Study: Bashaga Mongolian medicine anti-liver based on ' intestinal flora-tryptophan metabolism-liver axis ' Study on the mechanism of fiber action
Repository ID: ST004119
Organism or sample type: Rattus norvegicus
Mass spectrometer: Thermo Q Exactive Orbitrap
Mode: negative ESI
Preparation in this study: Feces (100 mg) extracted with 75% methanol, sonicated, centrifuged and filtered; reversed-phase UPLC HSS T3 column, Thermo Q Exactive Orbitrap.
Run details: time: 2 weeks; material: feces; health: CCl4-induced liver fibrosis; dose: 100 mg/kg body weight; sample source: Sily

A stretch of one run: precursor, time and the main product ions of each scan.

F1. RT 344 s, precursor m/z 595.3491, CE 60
54.8983,6%; 59.0124,91%; 62.0477,5%; 94.0645,13%; 96.0803,12%; 106.0648,7%; 108.0805,9%; 109.0147,7%; 120.0805,10%; 124.0754,28%; 132.0436,7%; 134.0960,100%; 160.0389,24%; 259.1821,8%

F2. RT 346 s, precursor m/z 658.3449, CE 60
61.9869,100%; 92.3405,1%; 134.0965,1%

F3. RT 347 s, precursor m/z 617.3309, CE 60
59.0119,17%; 79.9556,20%; 106.0648,28%; 108.0808,39%; 119.0638,16%; 120.0805,100%; 132.0810,17%; 134.0962,38%; 209.9970,17%; 466.7382,22%

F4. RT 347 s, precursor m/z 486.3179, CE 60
61.9869,100%; 96.9583,1%

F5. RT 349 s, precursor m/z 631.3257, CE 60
59.0122,28%; 61.9867,45%; 72.8922,22%; 99.9917,23%; 118.0376,25%; 124.0755,28%; 134.0962,100%; 348.9987,25%

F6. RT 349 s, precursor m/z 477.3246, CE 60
61.9868,100%; 79.9557,27%; 96.9585,17%; 97.9048,15%; 148.1702,15%; 397.8156,15%

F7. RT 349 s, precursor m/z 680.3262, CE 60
52.0632,4%; 61.9869,100%; 68.9468,4%; 197.1546,5%; 266.2573,6%; 462.9322,5%

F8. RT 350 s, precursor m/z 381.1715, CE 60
59.9232,2%; 79.9558,100%; 80.9636,18%; 104.0771,3%; 108.9822,3%; 195.0485,3%; 268.9982,4%; 338.1633,3%

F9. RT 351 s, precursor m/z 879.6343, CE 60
62.9289,64%; 154.8359,77%; 289.8979,100%; 491.1573,85%

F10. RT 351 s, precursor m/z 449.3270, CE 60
67.3821,53%; 74.0231,62%; 79.9557,53%; 92.3456,100%; 96.9586,77%; 102.3257,47%; 135.2690,55%

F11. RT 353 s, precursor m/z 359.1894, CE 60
79.9558,100%

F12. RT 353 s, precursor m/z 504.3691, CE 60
59.9069,5%; 61.9869,52%; 130.0860,100%; 132.1260,6%; 152.0720,6%; 342.6807,5%

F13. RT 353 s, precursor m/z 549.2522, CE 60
61.9869,22%; 79.9558,100%; 80.9634,14%; 83.0487,30%; 95.9505,30%; 96.9584,45%; 163.0059,11%

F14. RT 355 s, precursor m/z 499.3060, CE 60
79.9560,19%; 146.8779,15%; 260.7384,15%; 424.7563,13%; 499.3094,100%

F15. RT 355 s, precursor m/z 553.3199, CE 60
61.9868,15%; 79.9559,26%; 80.9635,5%; 81.8736,2%; 95.9510,5%; 96.9586,100%; 101.1356,3%; 116.1553,3%; 153.9066,3%; 235.9286,4%; 245.2839,3%; 297.9384,3%; 304.0356,3%; 307.7383,3%; 333.1333,3%; 523.2755,3%; 553.3191,5%

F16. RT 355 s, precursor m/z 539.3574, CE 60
61.9867,28%; 67.0185,4%; 75.9129,5%; 77.8814,4%; 79.9558,39%; 80.9635,9%; 95.9511,7%; 96.9586,100%; 98.9545,24%; 332.7568,6%

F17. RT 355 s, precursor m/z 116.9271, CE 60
78.9029,3%; 99.9243,100%; 100.9244,10%; 116.9269,11%

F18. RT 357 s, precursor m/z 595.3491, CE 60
59.0123,85%; 61.9867,13%; 70.8792,10%; 82.0616,10%; 94.0646,20%; 96.0801,12%; 123.1363,11%; 124.0750,22%; 134.0961,100%; 143.8574,12%; 452.0470,12%; 546.5884,12%

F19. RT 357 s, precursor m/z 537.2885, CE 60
57.0331,1%; 59.0123,2%; 61.9868,6%; 79.9559,41%; 80.9636,6%; 95.9507,16%; 96.9586,100%; 179.0009,2%; 300.3057,2%; 332.1328,1%; 507.2370,5%; 521.1031,1%; 537.2874,7%

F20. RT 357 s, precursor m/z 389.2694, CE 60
58.0778,12%; 76.0617,14%; 350.2530,19%; 389.2676,100%

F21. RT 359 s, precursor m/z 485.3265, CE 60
61.9868,100%; 70.1029,8%; 83.0488,18%; 104.9601,8%; 322.0739,8%; 485.3265,18%

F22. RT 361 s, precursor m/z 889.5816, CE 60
87.0101,52%; 92.3413,100%; 133.4509,55%; 167.4552,52%; 350.5381,58%; 384.1103,69%

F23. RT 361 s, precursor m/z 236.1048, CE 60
92.3438,37%; 93.2859,21%; 148.0515,100%; 176.0838,34%; 177.0907,34%

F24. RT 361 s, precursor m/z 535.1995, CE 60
61.9869,100%; 72.0374,7%; 75.0859,7%; 96.0224,7%; 96.9588,10%; 261.2468,8%; 389.2702,12%; 445.2059,9%

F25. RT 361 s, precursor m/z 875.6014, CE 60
76.9589,67%; 177.9544,73%; 230.1644,76%; 324.9879,70%; 394.8240,72%; 404.0461,80%; 432.8807,77%; 521.0998,100%; 617.0987,78%; 618.5706,77%; 683.0436,75%; 769.1403,79%

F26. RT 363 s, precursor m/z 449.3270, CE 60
57.0331,99%; 61.9865,94%; 377.9580,90%; 422.2606,100%; 449.3306,94%

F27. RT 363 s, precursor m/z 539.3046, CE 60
61.9868,21%; 79.9557,45%; 95.9506,10%; 96.9586,100%; 98.0647,4%; 175.8356,5%; 243.9368,4%; 539.2980,6%

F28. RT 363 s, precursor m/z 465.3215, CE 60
69.0333,100%; 96.9584,99%; 112.0434,48%; 194.7831,57%; 424.4226,56%

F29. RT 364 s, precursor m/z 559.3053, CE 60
56.8429,2%; 57.2511,1%; 61.9869,100%; 63.3744,2%; 86.0428,2%; 92.3405,9%; 96.0991,2%; 139.2661,2%; 141.3484,2%

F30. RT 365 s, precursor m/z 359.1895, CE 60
79.9558,100%; 117.1569,2%; 260.8957,2%; 280.1152,2%; 314.0255,2%; 341.7064,2%

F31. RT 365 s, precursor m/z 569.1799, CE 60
61.9868,100%; 79.9557,11%; 80.9637,11%; 96.9585,13%; 123.1506,8%; 203.0190,7%; 455.7369,7%

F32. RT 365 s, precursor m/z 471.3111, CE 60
67.0299,12%; 79.9557,19%; 83.0484,18%; 96.9583,100%; 98.0123,13%; 143.8756,12%; 150.1107,16%; 235.0681,13%; 241.0869,12%; 298.2466,15%; 304.9344,14%

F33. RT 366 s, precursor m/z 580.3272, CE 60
61.9869,7%; 116.0491,100%; 144.0445,45%; 189.8603,6%; 287.8394,6%; 370.8753,6%

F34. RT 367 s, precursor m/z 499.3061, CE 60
53.0366,37%; 54.0443,36%; 61.9868,100%; 65.9567,38%; 96.9589,58%; 113.0134,41%; 168.1887,39%; 172.9629,43%; 370.6909,46%; 373.2683,42%

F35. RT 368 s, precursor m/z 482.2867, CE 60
61.9869,100%; 65.0403,1%; 96.9590,1%; 195.0500,1%; 288.8843,1%; 423.4385,1%

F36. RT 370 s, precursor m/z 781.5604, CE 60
57.0329,71%; 69.0332,85%; 115.1398,74%; 132.1734,78%; 343.2649,100%; 345.2803,88%; 358.9889,75%; 395.9341,78%; 429.8239,77%

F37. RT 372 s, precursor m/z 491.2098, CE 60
87.9237,100%; 92.0354,40%; 99.9241,45%; 103.9188,78%; 116.9268,48%; 329.2414,46%; 407.8154,54%; 447.2177,53%; 456.2534,47%

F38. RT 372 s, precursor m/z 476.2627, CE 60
61.9869,100%; 68.9957,2%; 97.1185,2%; 130.8944,3%; 277.8353,2%; 346.1454,3%

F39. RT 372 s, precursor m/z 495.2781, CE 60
61.9869,2%; 67.0013,2%; 70.9862,2%; 78.9574,6%; 79.9559,4%; 80.9637,100%; 95.9507,3%; 96.9586,10%; 172.8640,2%; 176.1053,3%; 290.0135,2%

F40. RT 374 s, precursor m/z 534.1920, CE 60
61.9867,100%; 62.4062,15%; 77.3195,16%; 80.8549,17%; 104.4645,19%; 136.6812,16%; 191.3647,18%; 202.4711,17%; 429.4166,17%

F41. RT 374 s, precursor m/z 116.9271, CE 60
56.4688,1%; 60.5166,1%; 81.2298,1%; 92.3426,7%; 99.9243,100%; 100.9243,10%; 116.9270,16%

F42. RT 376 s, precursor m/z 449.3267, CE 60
58.0630,64%; 59.9443,64%; 218.9816,100%; 253.8885,84%

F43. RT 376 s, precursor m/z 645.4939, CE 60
50.0194,31%; 60.9416,35%; 61.9868,100%; 125.0956,46%; 127.1117,60%; 263.2953,47%; 307.0917,51%; 363.6592,46%; 624.6947,46%

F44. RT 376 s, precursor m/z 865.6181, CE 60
70.8859,14%; 83.0487,100%; 268.0990,16%; 298.2557,16%

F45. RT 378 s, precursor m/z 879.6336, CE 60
63.5979,14%; 69.4508,16%; 76.1508,15%; 91.2942,17%; 92.3428,100%; 138.0952,16%; 153.9149,17%; 236.5550,18%; 326.6669,17%

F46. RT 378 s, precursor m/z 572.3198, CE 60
61.9869,100%; 79.0376,3%; 79.9559,4%; 96.9589,3%; 292.9918,3%; 401.8583,3%; 415.7925,3%; 434.0040,3%; 511.1510,4%; 564.4866,4%

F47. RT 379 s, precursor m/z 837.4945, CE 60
75.0435,15%; 92.3385,40%; 92.3449,100%; 105.0202,15%; 202.4875,18%; 232.4331,17%; 265.4514,17%; 704.4385,21%

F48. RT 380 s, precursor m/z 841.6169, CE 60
62.7127,21%; 65.0082,22%; 73.8437,24%; 92.3392,32%; 92.3442,100%; 109.7065,27%; 402.8416,28%; 756.5693,30%

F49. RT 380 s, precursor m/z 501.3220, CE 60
52.9481,59%; 61.9869,100%; 82.9703,65%; 299.7224,66%; 470.2628,67%

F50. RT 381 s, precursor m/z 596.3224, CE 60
61.9868,36%; 118.0287,32%; 132.0445,29%; 160.0392,100%; 188.0352,21%

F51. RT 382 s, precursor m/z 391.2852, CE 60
120.1122,20%; 215.1116,20%; 375.9587,20%; 391.2841,100%

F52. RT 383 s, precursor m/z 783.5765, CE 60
57.0331,43%; 69.0331,55%; 82.9429,43%; 88.9591,47%; 266.8839,48%; 321.7596,52%; 322.8203,45%; 391.2840,100%

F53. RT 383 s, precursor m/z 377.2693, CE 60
57.0330,81%; 58.0493,57%; 69.0329,77%; 92.0775,59%; 123.0795,79%; 217.2603,63%; 242.7710,71%; 302.8322,73%; 308.6671,70%; 377.2683,100%

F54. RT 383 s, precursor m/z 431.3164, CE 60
60.6964,16%; 62.1475,16%; 89.2039,19%; 91.6497,18%; 92.3428,100%; 94.7515,22%; 96.7612,19%; 156.5232,26%; 200.5803,20%; 378.0233,23%

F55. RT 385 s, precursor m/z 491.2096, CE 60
61.9869,100%; 79.9557,97%; 162.0783,87%; 405.4242,82%; 414.3663,96%

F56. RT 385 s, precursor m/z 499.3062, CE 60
61.9868,33%; 83.0488,16%; 96.9585,100%; 109.0745,21%; 390.9395,17%

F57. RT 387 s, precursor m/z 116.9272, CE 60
99.9244,100%; 100.9247,12%; 116.9274,13%

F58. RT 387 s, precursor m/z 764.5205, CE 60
173.0196,23%; 232.1080,100%; 365.9997,24%; 374.2430,31%; 650.9717,23%; 686.4744,24%

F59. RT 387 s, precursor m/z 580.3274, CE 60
61.9868,12%; 111.0534,5%; 116.0491,100%; 131.0363,22%; 144.0445,68%; 146.0602,8%; 179.9550,7%; 225.8655,5%; 233.0998,7%; 313.2954,6%; 373.7582,6%; 380.1755,7%; 465.1866,6%

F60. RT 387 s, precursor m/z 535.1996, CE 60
61.9867,100%; 64.0386,25%; 72.0045,20%; 78.9681,19%; 79.9558,22%; 90.9863,22%; 277.8840,21%; 401.7743,23%; 528.9463,27%

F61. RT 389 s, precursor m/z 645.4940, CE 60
56.8921,45%; 61.9867,100%; 190.0272,56%; 279.8836,59%

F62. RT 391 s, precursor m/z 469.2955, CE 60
61.9867,53%; 66.7452,23%; 92.3415,100%; 112.5616,21%; 133.5364,26%; 194.3555,27%; 210.4546,26%; 355.9212,27%

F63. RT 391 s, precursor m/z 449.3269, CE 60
50.0645,70%; 83.0654,77%; 88.9945,81%; 91.0206,77%; 138.9705,100%
